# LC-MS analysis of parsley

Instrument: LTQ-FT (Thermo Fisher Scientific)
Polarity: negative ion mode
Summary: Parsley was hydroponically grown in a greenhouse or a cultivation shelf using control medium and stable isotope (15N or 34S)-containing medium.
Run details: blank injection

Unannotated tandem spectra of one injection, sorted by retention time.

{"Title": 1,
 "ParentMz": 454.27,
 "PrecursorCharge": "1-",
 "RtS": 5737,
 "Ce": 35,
 "MZ": [408.44, 407.55, 435.92],
 "ab": [100, 18, 6]}

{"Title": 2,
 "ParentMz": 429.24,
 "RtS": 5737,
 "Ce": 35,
 "MZ": [341.41, 339.36, 411.48, 385.38, 357.45, 410.59, 325.28, 413.24, 343.22, 355.03, 393.33, 281.43, 373.40, 389.31, 257.19, 321.63, 143.73, 273.33, 412.60, 159.63, 176.86, 387.07, 240.91, 289.14, 371.38, 375.24, 360.97, 255.24],
 "ab": [100, 94, 81, 42, 37, 33, 26, 25, 25, 21, 19, 17, 16, 15, 15, 13, 13, 12, 12, 12, 11, 10, 10, 9, 8, 7, 7, 7]}

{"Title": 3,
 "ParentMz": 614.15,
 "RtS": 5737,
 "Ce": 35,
 "MZ": [568.21, 614.51, 595.47, 591.46, 596.84, 546.12, 498.21, 577.06, 570.42, 567.43, 379.73, 518.81, 236.33, 429.53, 597.72, 342.96, 386.35, 524.41, 367.10, 459.43, 504.57, 314.40, 310.64, 593.56, 464.24, 231.30, 286.01, 235.27],
 "ab": [100, 94, 63, 60, 49, 46, 42, 40, 37, 29, 28, 25, 22, 21, 19, 16, 15, 15, 13, 13, 12, 12, 11, 10, 10, 10, 9, 9]}

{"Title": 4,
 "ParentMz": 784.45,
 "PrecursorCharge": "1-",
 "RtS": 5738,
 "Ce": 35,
 "MZ": [454.23, 455.34, 748.79, 749.83, 767.20, 739.95, 571.07, 721.84, 731.14, 739.20, 784.56, 705.81, 391.48, 439.33, 429.37, 726.93, 581.19, 600.26],
 "ab": [100, 47, 13, 11, 10, 5, 4, 4, 4, 4, 4, 3, 3, 3, 3, 2, 2, 2]}

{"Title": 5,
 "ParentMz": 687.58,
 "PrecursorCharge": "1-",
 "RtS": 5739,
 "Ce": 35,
 "MZ": [641.78, 668.81, 678.72, 626.11, 671.08, 669.45, 433.36, 613.33],
 "ab": [100, 7, 4, 3, 3, 3, 2, 2]}

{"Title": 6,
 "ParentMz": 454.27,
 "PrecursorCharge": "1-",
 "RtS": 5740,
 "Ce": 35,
 "MZ": [408.38, 407.39, 436.12],
 "ab": [100, 18, 6]}

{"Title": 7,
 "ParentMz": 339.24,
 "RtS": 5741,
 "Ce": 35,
 "MZ": [321.28, 285.17, 271.40, 183.08, 323.33, 295.22, 311.32, 294.41, 277.35, 296.04, 267.26, 303.44],
 "ab": [100, 21, 16, 15, 14, 11, 4, 3, 3, 2, 2, 2]}

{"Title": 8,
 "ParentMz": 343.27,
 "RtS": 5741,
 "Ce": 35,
 "MZ": [325.36, 299.21, 311.43, 313.47, 327.51, 249.48, 306.87, 281.68, 326.69, 323.45, 287.10, 126.97, 300.15, 302.47, 298.56, 176.07],
 "ab": [100, 8, 7, 6, 6, 5, 4, 3, 3, 3, 3, 2, 2, 2, 2, 2]}

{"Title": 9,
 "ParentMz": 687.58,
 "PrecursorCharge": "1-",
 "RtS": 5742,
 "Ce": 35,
 "MZ": [641.70, 669.30, 671.52, 652.44],
 "ab": [100, 7, 4, 3]}

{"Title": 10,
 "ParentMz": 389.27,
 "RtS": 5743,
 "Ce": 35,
 "MZ": [371.32, 372.38, 373.38, 343.26, 374.51],
 "ab": [100, 18, 10, 2, 2]}

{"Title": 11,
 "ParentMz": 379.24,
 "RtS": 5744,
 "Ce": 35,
 "MZ": [361.28, 299.26, 321.07, 335.34, 311.33, 325.08, 351.27, 332.84, 319.34, 278.19, 139.02, 305.12, 292.94, 294.76, 341.23, 343.08, 317.49, 291.19, 295.46, 265.46],
 "ab": [100, 37, 21, 20, 9, 7, 6, 6, 5, 5, 4, 4, 3, 3, 3, 3, 3, 2, 2, 2]}

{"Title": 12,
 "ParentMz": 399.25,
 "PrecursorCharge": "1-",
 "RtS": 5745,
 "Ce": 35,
 "MZ": [381.77, 363.88, 343.46, 345.37, 352.83, 325.48, 355.53, 353.62, 383.37, 362.43, 330.69, 251.26, 283.32],
 "ab": [100, 21, 8, 6, 5, 5, 3, 3, 3, 2, 2, 2, 2]}
